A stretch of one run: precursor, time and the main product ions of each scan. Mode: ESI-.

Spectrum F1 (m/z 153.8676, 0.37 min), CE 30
153.8677[100] / 153.8372[1] / 153.9061[1]

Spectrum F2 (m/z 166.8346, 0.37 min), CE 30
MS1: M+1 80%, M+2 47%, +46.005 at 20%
166.8338[100] / 95.0488[7] / 148.9717[3] / 140.0241[2] / 96.9590[2]

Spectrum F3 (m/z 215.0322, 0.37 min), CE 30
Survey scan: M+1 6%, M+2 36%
215.0323[100] / 182.8585[41] / 149.1154[27] / 122.8931[7] / 71.0124[7] / 147.0997[7] / 89.0231[7] / 135.0438[6] / 195.8031[6] / 96.9117[5]

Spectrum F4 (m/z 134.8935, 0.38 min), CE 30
134.8935[100] / 99.9245[2] / 92.0246[1]

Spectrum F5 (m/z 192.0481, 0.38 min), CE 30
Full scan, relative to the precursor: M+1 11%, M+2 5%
74.0057[100] / 71.9900[10] / 192.0481[4]

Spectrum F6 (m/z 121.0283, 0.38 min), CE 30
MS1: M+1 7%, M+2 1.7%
121.0284[100] / 94.0287[4] / 76.0179[4] / 99.9204[4]

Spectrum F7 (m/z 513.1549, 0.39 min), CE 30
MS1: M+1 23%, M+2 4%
192.0482[100] / 74.0057[41] / 171.0589[6] / 289.1015[6]

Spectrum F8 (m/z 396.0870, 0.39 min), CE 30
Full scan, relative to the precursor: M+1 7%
276.0770[100] / 204.0558[46] / 306.0878[35] / 156.0340[30] / 186.0446[30] / 113.0232[29] / 144.0341[29] / 143.0701[23] / 216.0553[13] / 84.0127[10] / 311.1676[10] / 171.1020[9] / 168.0343[7] / 93.0224[7] / 208.1894[6] / 336.0979[6] / 176.1364[5]

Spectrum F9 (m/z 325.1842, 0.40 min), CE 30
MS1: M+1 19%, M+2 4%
325.1843[100] / 183.0112[3] / 267.0739[2] / 184.0188[1] / 135.0301[1]

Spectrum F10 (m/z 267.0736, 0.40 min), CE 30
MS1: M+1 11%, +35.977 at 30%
135.0301[100] / 267.0737[72]

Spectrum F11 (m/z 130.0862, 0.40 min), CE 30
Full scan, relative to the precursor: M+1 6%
130.0863[100] / 128.0341[8] / 89.0133[1] / 71.0124[1]

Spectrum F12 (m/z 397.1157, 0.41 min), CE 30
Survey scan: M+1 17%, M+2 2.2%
397.1160[100] / 277.0738[37] / 113.0232[17] / 307.0844[14] / 157.0303[14] / 187.0412[13] / 205.0520[13] / 145.0303[9] / 217.0522[7] / 85.0090[6] / 169.0306[4] / 115.0196[4] / 71.0125[4] / 247.0631[4] / 101.0232[3] / 125.0234[3] / 85.0282[3] / 337.0950[3]

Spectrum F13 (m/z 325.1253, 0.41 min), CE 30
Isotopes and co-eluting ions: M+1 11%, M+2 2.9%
145.0609[100] / 218.0583[13] / 127.0501[7]

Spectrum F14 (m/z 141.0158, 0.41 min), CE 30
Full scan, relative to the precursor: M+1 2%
141.0158[100] / 79.1907[12] / 70.1457[11]

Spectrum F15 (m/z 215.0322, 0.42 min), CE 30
90.2638[100] / 199.3702[89] / 89.8450[88]

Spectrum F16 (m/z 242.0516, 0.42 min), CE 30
89.0232[100] / 225.1500[69] / 181.1585[56] / 130.0860[43] / 218.8244[14] / 131.0898[11] / 145.0608[8] / 224.1664[7] / 163.9291[6]

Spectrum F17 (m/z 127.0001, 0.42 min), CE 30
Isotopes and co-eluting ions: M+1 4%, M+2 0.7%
80.3623[100] / 107.7872[92]

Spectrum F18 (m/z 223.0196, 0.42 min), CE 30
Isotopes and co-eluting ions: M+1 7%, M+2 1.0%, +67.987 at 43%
141.0159[100]

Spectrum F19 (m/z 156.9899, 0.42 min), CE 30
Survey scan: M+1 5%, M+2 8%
89.0231[100] / 113.9250[11] / 113.0962[8] / 139.0767[8]

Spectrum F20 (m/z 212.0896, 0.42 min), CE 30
148.1122[100] / 146.0964[43] / 130.0863[35] / 141.0005[32] / 92.0494[29] / 156.0115[23] / 136.0426[22]

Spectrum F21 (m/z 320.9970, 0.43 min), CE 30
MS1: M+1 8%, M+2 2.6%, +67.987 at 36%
141.0159[100]

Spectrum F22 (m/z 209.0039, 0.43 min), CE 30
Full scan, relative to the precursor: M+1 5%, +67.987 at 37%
127.0002[100] / 141.0158[22]

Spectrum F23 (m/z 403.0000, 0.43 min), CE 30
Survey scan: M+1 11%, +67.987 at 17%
141.0158[100] / 223.0198[4]

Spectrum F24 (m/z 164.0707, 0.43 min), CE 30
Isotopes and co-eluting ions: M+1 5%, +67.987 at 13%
147.0441[100] / 164.0708[71] / 72.0078[23] / 122.0348[17]

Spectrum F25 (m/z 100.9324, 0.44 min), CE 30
100.9324[100] / 94.0570[1]

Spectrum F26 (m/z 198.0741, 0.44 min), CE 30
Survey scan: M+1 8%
130.0862[100] / 116.0705[11]

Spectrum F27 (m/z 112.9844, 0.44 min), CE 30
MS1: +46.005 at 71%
85.0285[100] / 71.0355[22]

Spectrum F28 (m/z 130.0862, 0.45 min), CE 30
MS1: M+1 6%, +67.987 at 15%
130.0862[100] / 120.3292[2] / 102.1729[2] / 78.4523[1] / 80.6876[1] / 83.4794[1]

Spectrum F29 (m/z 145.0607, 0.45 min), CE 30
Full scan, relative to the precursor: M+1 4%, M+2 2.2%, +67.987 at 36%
127.0501[100] / 145.0613[79] / 109.0395[30] / 84.0443[27] / 128.0345[20]

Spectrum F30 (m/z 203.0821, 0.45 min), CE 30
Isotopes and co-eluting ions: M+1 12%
203.0820[100] / 116.0494[78] / 74.0234[25] / 159.0919[24] / 142.0653[20] / 72.0078[16] / 121.0280[5] / 186.0555[4]

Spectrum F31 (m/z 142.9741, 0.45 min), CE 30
88.6551[100] / 92.5906[99] / 88.4764[97] / 74.1720[96] / 74.4594[95] / 101.4417[94] / 86.0199[94]

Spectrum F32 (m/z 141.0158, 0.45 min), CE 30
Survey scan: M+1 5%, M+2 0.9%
131.0209[100] / 94.9405[97] / 82.8685[94] / 94.9558[88] / 123.8297[86] / 118.8602[83] / 122.0076[83] / 97.9024[82] / 119.0559[81] / 109.9977[80] / 97.9175[79] / 130.8924[78] / 81.0794[78] / 95.0826[77] / 101.0557[76] / 97.9883[75] / 112.9482[74] / 97.9538[69]

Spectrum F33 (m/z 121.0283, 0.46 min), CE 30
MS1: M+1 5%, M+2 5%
121.0284[100] / 93.0333[17] / 108.0207[1]

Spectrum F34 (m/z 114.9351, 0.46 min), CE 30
114.9351[100] / 115.0292[8] / 115.0753[1]

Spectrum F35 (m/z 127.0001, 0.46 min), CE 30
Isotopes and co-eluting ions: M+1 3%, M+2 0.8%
114.0526[100] / 120.9826[95] / 120.0496[87] / 118.0763[79] / 87.1222[75] / 111.8718[74] / 110.8949[71] / 91.8619[64]

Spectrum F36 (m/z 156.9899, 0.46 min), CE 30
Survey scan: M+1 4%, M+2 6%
89.0231[100] / 113.9251[94] / 98.9378[56]

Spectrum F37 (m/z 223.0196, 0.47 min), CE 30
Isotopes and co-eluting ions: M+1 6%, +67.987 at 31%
141.0159[100]

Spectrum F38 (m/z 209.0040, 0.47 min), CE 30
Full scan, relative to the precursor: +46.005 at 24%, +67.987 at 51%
127.0002[100] / 141.0158[24]

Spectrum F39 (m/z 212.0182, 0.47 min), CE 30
148.1122[100] / 146.0965[41] / 141.0005[30] / 92.0493[26] / 136.0428[18] / 156.0116[18] / 134.0268[5]

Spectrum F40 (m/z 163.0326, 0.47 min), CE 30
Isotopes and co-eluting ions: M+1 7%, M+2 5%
163.0326[100] / 131.0602[4]

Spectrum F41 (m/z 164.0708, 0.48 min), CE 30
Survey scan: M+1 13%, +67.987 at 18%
122.0348[100] / 147.0441[81] / 164.0705[61] / 72.0078[21]

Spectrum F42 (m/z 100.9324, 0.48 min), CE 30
100.9324[100] / 99.9246[84]

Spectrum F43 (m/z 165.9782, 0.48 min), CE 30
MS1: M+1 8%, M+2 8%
165.9782[100] / 134.0059[6]

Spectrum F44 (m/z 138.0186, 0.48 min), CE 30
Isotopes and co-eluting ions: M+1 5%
138.0187[100] / 108.0205[36] / 120.0190[2] / 118.0098[2]

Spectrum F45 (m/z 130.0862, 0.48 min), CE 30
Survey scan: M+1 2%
130.0861[100] / 89.0131[9]

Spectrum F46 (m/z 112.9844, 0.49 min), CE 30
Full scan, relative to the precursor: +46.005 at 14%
107.3826[100] / 96.1887[96] / 90.2413[95] / 71.3909[81] / 107.3739[79] / 93.6255[78]

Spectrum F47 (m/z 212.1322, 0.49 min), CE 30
148.1122[100] / 146.0966[48] / 141.0003[31] / 92.0493[28] / 136.0426[21] / 156.0116[21] / 212.1358[9]

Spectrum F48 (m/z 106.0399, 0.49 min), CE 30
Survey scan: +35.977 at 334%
106.0399[100] / 89.0232[3]

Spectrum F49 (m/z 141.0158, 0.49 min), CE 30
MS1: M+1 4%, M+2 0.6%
78.9544[100] / 118.2465[83] / 109.7478[80]

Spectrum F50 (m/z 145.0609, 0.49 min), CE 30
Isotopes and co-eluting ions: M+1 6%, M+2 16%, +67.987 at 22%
145.0622[100] / 128.8379[82] / 90.4620[82] / 126.2291[81]

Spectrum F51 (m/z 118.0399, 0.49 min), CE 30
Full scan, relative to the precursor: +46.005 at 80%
118.0397[100] / 91.0289[51] / 100.9247[20] / 89.9551[9]

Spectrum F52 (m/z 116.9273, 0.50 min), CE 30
116.9267[100] / 99.9245[23] / 90.0080[2] / 94.0791[1]

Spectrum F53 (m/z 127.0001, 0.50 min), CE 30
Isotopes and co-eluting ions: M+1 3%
102.1268[100]

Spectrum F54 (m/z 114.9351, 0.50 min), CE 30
114.9350[100] / 97.9295[2] / 86.4220[2]

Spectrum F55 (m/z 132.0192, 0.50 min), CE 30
77.0131[100] / 91.0286[44]

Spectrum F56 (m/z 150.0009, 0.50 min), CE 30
150.0010[100] / 105.9536[2] / 123.0186[1] / 93.9051[1]

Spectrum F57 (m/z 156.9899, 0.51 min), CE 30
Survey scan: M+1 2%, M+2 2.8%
113.9251[100] / 98.9380[37] / 130.0400[10] / 89.0233[9] / 114.9331[9] / 91.0289[6] / 89.0135[6] / 93.0530[4]

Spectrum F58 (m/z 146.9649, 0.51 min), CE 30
104.9394[100] / 84.0423[85] / 71.7604[85] / 82.7865[83]

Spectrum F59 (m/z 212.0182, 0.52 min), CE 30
148.1122[100] / 146.0965[43] / 92.0493[31] / 141.0004[30] / 136.0426[20] / 156.0115[19] / 134.0265[7] / 212.0149[6]

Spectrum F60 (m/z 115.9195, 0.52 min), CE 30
115.9195[100] / 89.0130[69] / 99.9242[18]

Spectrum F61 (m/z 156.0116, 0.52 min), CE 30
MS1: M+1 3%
156.0116[100] / 92.0493[37] / 129.0449[3] / 79.9799[2]

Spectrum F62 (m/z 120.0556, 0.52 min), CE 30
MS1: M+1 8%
120.0555[100] / 75.9081[6]

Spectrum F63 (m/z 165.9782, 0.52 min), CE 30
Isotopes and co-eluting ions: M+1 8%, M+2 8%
165.9782[100] / 134.0059[5]

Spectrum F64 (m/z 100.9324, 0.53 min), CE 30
100.9323[100] / 94.9765[1] / 97.1294[1]

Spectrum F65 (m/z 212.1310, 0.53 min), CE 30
148.1122[100] / 146.0966[43] / 141.0005[30] / 92.0493[27] / 136.0429[24] / 156.0116[19] / 134.0270[5]

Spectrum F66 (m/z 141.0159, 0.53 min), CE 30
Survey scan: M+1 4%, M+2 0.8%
70.0649[100] / 111.3395[86] / 128.9289[82] / 82.3766[75]

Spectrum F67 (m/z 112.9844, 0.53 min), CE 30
70.9184[100] / 100.8634[98] / 88.0246[98] / 94.0502[97] / 110.9426[96] / 103.9643[94] / 70.9012[92] / 91.9070[91] / 99.0694[90] / 75.0347[89] / 98.1071[79]

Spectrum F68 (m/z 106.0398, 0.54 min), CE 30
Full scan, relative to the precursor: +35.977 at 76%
106.0399[100] / 74.5159[3]

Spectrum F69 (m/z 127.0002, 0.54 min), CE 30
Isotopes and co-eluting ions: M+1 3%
83.3598[100]

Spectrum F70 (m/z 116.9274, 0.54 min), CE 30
116.9272[100] / 99.9246[22] / 90.0085[1]

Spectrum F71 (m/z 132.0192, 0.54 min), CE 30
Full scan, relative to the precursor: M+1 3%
77.0132[100] / 91.0290[31] / 126.8744[21]

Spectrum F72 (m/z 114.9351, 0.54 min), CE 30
114.9348[100] / 97.9302[9] / 74.4433[2]

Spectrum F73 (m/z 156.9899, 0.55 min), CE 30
113.9251[100] / 98.9380[39] / 114.9328[11] / 130.0396[10] / 89.0131[5] / 116.0243[4]

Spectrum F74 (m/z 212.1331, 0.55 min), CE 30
148.1122[100] / 146.0965[42] / 92.0493[28] / 141.0004[28] / 136.0427[21] / 156.0117[18] / 134.0271[6]

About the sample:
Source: Homo sapiens
Acquired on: Thermo Q Exactive HF hybrid Orbitrap
Preparation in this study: Cells extracted with methanol/MTBE; reversed-phase CSH C18 UHPLC with Q Exactive HF Orbitrap, positive and negative ESI; MS-DIAL processing.
Study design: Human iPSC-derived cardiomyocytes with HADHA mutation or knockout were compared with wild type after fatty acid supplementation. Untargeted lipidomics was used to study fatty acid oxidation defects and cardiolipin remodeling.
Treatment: fatty acid supplementation
Method: reversed phase C18, negative mode
Genotype: wild type
Time: 12 days
Material: iPSC-derived cardiomyocytes
Mass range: lowmz
Project: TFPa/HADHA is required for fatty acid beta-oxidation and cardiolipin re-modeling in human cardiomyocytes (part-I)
